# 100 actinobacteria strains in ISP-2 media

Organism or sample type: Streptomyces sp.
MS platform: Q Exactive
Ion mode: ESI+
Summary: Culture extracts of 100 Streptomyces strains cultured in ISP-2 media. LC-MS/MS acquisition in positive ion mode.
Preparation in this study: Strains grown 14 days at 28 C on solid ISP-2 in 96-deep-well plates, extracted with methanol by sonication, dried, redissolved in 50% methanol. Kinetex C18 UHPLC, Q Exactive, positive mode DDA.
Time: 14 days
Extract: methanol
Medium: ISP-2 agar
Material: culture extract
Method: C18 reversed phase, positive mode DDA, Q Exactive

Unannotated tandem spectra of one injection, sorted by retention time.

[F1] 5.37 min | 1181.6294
strong (>30%): 233.165 261.160 374.244 402.170 486.206 514.201 549.238
medium (5-30%): 120.081 211.144 222.113 227.176 239.139 262.163 289.085 316.166 329.223 340.203 368.197 373.122 386.208 401.116 403.172 408.159 429.250 436.154 453.286 471.298 481.281 499.291 515.254 634.327 662.323
weak (<5%): 352.225 402.143 503.287 663.325

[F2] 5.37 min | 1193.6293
strong (>30%): 233.165 261.160 374.244 402.170 486.206 514.201 549.238 662.322
medium (5-30%): 120.081 211.144 222.112 227.175 239.139 262.163 289.085 316.166 329.222 340.202 368.197 373.121 375.247 384.191 386.209 401.117 403.172 408.159 429.249 436.154 453.286 471.297 481.280 499.292 515.255 550.240 634.328
weak (<5%): 402.122

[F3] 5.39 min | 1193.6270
strong (>30%): 233.165 261.160 374.244 401.117 402.170 486.206 514.201 549.238 662.322
medium (5-30%): 120.081 211.144 239.139 262.163 289.085 316.166 329.222 340.202 368.197 373.123 384.192 386.208 403.173 408.159 436.154 453.286 471.296 481.281 499.290 515.253 531.229 550.240 634.325 663.323
weak (<5%): 222.112 227.118 375.248

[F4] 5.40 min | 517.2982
strong (>30%): 245.128 261.160 273.123 274.127
medium (5-30%): 120.081 199.180 211.144 227.118 227.175 233.165 234.168 239.139 246.132 255.113 262.163 291.134 340.202 341.205 352.223 358.213 368.197 369.200 386.207 387.211
weak (<5%): 228.179 240.143 256.116 257.150 263.139 325.191 329.222 341.186 353.226 374.244 375.247 453.286

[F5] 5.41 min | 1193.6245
strong (>30%): 211.144 233.165 261.160 374.244 402.170 549.239 662.323
medium (5-30%): 120.081 227.176 239.139 255.114 262.164 273.124 289.085 296.879 316.166 329.222 340.202 368.197 368.403 373.122 375.247 384.192 386.207 401.118 436.152 453.286 481.281 486.207 499.292 514.200 515.253 521.272 531.226 634.324 1012.264

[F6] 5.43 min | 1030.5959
strong (>30%): 273.124 368.197 386.208
medium (5-30%): 120.081 227.176 233.165 239.139 245.129 255.113 261.160 329.223 340.202 341.186 352.223 374.244 384.192 387.211 453.286 471.297 481.281 499.292
weak (<5%): 199.180 211.144 227.118 262.163 274.127 355.166 356.197 358.212 369.201 375.248 402.203 497.275 500.295 515.286 521.274

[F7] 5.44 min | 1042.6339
strong (>30%): 273.123 368.197 386.208
medium (5-30%): 120.081 227.176 233.165 239.139 245.129 261.160 274.127 340.202 341.186 352.223 374.244 387.211 453.286 471.297 481.281 499.292 521.274
weak (<5%): 199.181 211.144 227.118 246.131 255.113 262.163 329.222 358.213 369.201 375.247 380.218 414.202 472.299 500.294 522.276 544.350

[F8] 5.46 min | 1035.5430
strong (>30%): 521.274
medium (5-30%): 522.277 537.249
weak (<5%): 233.165 261.160 273.123 386.208 387.211 390.203 493.279 538.245

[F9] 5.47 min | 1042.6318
strong (>30%): 273.123 368.197 386.208
medium (5-30%): 120.081 227.176 233.165 239.139 245.129 261.160 340.202 341.186 352.223 374.244 387.211 453.286 471.297 481.281 499.292 521.273
weak (<5%): 199.181 211.144 227.118 255.113 262.163 274.127 329.222 353.227 358.213 369.201 375.247 380.219 414.203 454.289 500.296 522.277 543.255

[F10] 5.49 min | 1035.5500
strong (>30%): 521.274
medium (5-30%): 522.277 537.267
weak (<5%): 233.165 243.170 261.160 273.124 386.208 538.276

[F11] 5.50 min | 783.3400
strong (>30%): 211.144 233.165 261.160 506.163
medium (5-30%): 120.081 162.022 199.181 222.112 227.118 227.176 234.168 239.139 262.163 268.031 273.124 316.165 329.223 334.041 340.202 341.186 368.197 374.244 376.052 386.208 393.079 477.116 499.291 505.111 507.165 521.273 526.263 537.269 540.145 590.200 653.232
weak (<5%): 375.068

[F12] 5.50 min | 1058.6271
strong (>30%): 261.160 273.124 368.197 386.208
medium (5-30%): 120.081 227.176 233.165 239.139 245.129 289.119 340.202 341.187 352.224 374.244 384.192 387.212 402.203 453.287 471.297 481.281 499.292 521.273
weak (<5%): 199.181 209.128 227.118 237.124 243.113 255.112 261.124 262.164 274.127 329.223 358.213 497.277 522.276 537.268

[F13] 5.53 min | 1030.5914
strong (>30%): 233.165 261.160 273.123 289.118 368.197 386.208 402.202
medium (5-30%): 120.081 197.165 199.180 209.129 227.175 237.123 239.139 243.113 245.129 255.113 255.134 261.124 262.163 271.108 290.122 340.202 341.186 352.223 356.197 374.208 374.244 384.192 385.195 387.211 403.206 453.286 471.297 499.292
weak (<5%): 329.223

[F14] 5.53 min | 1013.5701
strong (>30%): 233.165 245.129 261.160 273.124 289.118 386.208
medium (5-30%): 120.081 199.181 209.129 211.144 227.118 227.176 237.124 239.139 255.113 261.124 274.127 329.223 340.202 341.186 352.223 356.197 368.197 374.244 384.192 402.203 453.286
weak (<5%): 222.113 243.113 262.163 271.108 358.213 369.202 387.211 471.298 499.291

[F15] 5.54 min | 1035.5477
strong (>30%): 521.273 537.269
medium (5-30%): 522.276
weak (<5%): 233.165 243.170 261.160 289.118 402.202 538.272

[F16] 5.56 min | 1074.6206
strong (>30%): 261.160 289.118 384.192 402.203
medium (5-30%): 120.081 197.165 199.180 209.129 227.176 233.165 237.124 243.113 255.134 261.124 271.108 356.197 357.181 368.218 374.208 403.206 469.281 487.291 497.276 515.286 537.268
weak (<5%): 227.139 262.163 290.122 329.223 338.187 366.182 374.244 385.195 423.276 451.271 560.346

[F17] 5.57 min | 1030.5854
strong (>30%): 233.165 261.160 273.123 289.118 368.197 386.208 402.202
medium (5-30%): 120.081 199.181 209.128 227.175 234.169 237.123 239.139 243.113 245.128 255.113 261.123 262.163 271.108 274.127 290.122 329.222 340.202 341.186 352.223 356.197 374.208 374.244 384.192 385.195 387.211 403.206 453.286 471.297 499.292

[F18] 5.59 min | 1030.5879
strong (>30%): 233.165 245.129 261.160 273.123 289.118 368.197 386.208 402.203
medium (5-30%): 120.081 197.165 199.181 209.129 227.118 227.176 237.123 239.139 243.113 255.113 261.123 262.163 271.108 274.127 290.122 329.223 340.202 341.186 352.223 356.197 374.244 384.192 387.211 403.206 453.286 471.297 499.292
weak (<5%): 211.144

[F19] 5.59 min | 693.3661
strong (>30%): 211.144 233.165 247.144 261.160 302.150 360.228 429.148 500.222
medium (5-30%): 120.081 197.128 213.160 219.149 239.139 255.113 273.125 315.207 316.166 340.202 354.181 357.163 368.197 372.193 385.158 386.210 401.153 415.132 416.185 420.195 430.201 439.270 456.232 464.185 519.263 528.217 529.269 563.254

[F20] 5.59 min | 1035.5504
strong (>30%): 521.273 537.269
medium (5-30%): 522.276
weak (<5%): 233.165 261.160 289.118 402.202 538.272

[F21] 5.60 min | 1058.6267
strong (>30%): 261.160 273.123 368.197 386.208
medium (5-30%): 120.081 199.180 227.175 233.165 237.124 239.139 245.129 289.118 329.223 340.202 341.186 352.223 374.244 384.192 387.211 402.202 453.286 471.296 481.280 499.292 521.273 537.268
weak (<5%): 209.129 211.144 227.118 255.113 261.124 356.196 358.212 497.275 515.286 538.271

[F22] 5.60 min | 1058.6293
strong (>30%): 261.160 273.123 368.197 386.208
medium (5-30%): 120.081 199.181 227.176 233.165 239.139 245.129 289.118 329.222 340.202 341.186 352.223 374.243 384.192 387.211 402.203 453.286 471.298 481.282 499.292 537.268
weak (<5%): 209.128 211.144 227.117 237.123 255.113 261.123 274.127 358.212 368.219 369.203 403.204 538.272

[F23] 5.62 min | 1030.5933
strong (>30%): 233.165 261.160 273.123 289.118 368.197 386.208 402.203
medium (5-30%): 120.081 199.181 209.128 227.175 237.123 239.139 243.113 245.129 255.113 261.123 262.163 271.108 274.127 290.122 329.223 340.202 341.186 352.223 356.197 374.244 384.192 385.193 387.212 403.205 453.286 471.297 499.291
weak (<5%): 234.168 497.275

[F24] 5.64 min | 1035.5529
strong (>30%): 521.273 537.269
medium (5-30%): 522.276
weak (<5%): 233.165 243.170 261.160 289.118 402.203 538.272

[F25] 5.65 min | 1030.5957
strong (>30%): 233.165 261.160 273.123 289.118 368.197 386.208 402.203
medium (5-30%): 120.081 199.180 209.129 227.118 227.175 237.124 239.139 243.113 245.129 261.123 271.108 274.127 290.122 329.223 339.170 340.202 341.185 352.223 356.198 357.181 374.244 384.192 387.211 403.205 453.285 469.281 471.297 497.276 499.292

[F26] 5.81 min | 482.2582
strong (>30%): 130.050 162.022 285.221
medium (5-30%): 180.033 267.211 286.225 335.204
weak (<5%): 101.060 109.065 112.039 113.060 115.075 120.012 120.995 123.042 123.080 131.070 137.096 137.132 138.022 149.132 161.133 163.026 163.148 187.148 189.127 197.063 229.098 255.113 257.092 257.226 268.214 289.199 303.232 317.193 336.208

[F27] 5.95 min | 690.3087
strong (>30%): 211.144 233.165 261.160
medium (5-30%): 120.081 199.180 222.112 227.118 227.176 239.139 255.113 262.163 273.123 316.165 329.222 340.202 368.198 374.244 386.209 401.117 418.143 429.112 429.145 430.164 436.154 446.138 464.149
weak (<5%): 141.102 234.168 317.080 352.224 401.153 412.154 430.200 453.286 464.185 533.279

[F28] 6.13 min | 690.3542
strong (>30%): 233.165 261.160 429.148
medium (5-30%): 114.091 120.081 148.079 199.180 211.144 222.113 227.118 227.175 239.139 255.113 262.164 273.124 316.166 329.223 340.202 357.163 368.197 374.244 385.159 386.209 392.200 401.153 430.201 436.191 453.287 464.185 514.236 533.279
weak (<5%): 192.069 352.223 420.195 430.152 543.284

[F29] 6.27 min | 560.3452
strong (>30%): 356.197 384.192
medium (5-30%): 181.134 237.124 243.113 271.108 357.201 385.195
weak (<5%): 109.065 109.101 111.044 111.081 113.060 115.075 119.086 120.081 123.042 123.080 125.060 125.096 137.096 169.086 182.137 199.181 209.078 227.176 233.165 261.159 283.115 289.119 328.202 339.170 402.202 469.280 470.282 498.278

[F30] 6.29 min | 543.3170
strong (>30%): 181.134 237.123 356.197 384.192
medium (5-30%): 199.180 243.113 271.108 357.200
weak (<5%): 101.060 111.081 113.060 120.081 121.102 123.042 123.080 131.070 132.935 133.086 177.103 179.105 182.137 197.079 209.078 209.129 227.175 233.165 261.160 264.204 327.202 328.202 339.171 365.825 385.195 393.663 413.175 440.322

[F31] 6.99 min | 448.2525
strong (>30%): 267.211 285.221
medium (5-30%): 164.038 268.214 286.225
weak (<5%): 101.060 109.065 109.101 113.060 122.027 123.080 147.117 159.117 169.086 173.132 187.148 189.127 189.164 197.133 211.148 225.164 227.180 406.242

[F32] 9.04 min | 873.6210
strong (>30%): 441.298 455.313
medium (5-30%): 442.301 456.317
weak (<5%): 123.042 137.057 313.711 315.157 482.323 496.341

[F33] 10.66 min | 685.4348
strong (>30%): 685.436
medium (5-30%): 123.042 137.057 179.104 193.084 195.099 237.110 267.119 367.172
weak (<5%): 101.035 209.079 255.120 288.876 311.146 337.075 401.466 503.242

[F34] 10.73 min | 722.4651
strong (>30%): 722.471
medium (5-30%): 167.980 401.207 466.231 581.513
weak (<5%): 123.042 124.938 181.084 185.990 226.952 287.196 301.212 327.290 387.192 402.211 415.222 423.188 444.248 452.215 467.235 480.247 495.266 551.328 567.499 580.502 580.540 582.519 607.392 679.430 680.434

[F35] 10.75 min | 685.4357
strong (>30%): 164.008 226.952 537.488 538.491 685.436
medium (5-30%): 104.992 120.966 123.042 137.057 148.035 158.964 237.110 240.967 523.473 545.454 643.432
weak (<5%): 179.068 181.084 189.062 193.084 195.100 197.079 221.116 223.094 224.993 251.125 253.105 253.141 255.120 267.120 305.136 385.232 412.424 539.494 545.491 565.518

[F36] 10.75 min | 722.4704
strong (>30%): 722.471
medium (5-30%): 167.980 185.990 401.207 466.231 581.513
weak (<5%): 124.938 226.952 287.196 301.211 387.191 402.211 415.222 423.188 444.249 452.215 467.234 480.247 567.501 580.499 580.540 582.518 679.429 680.434
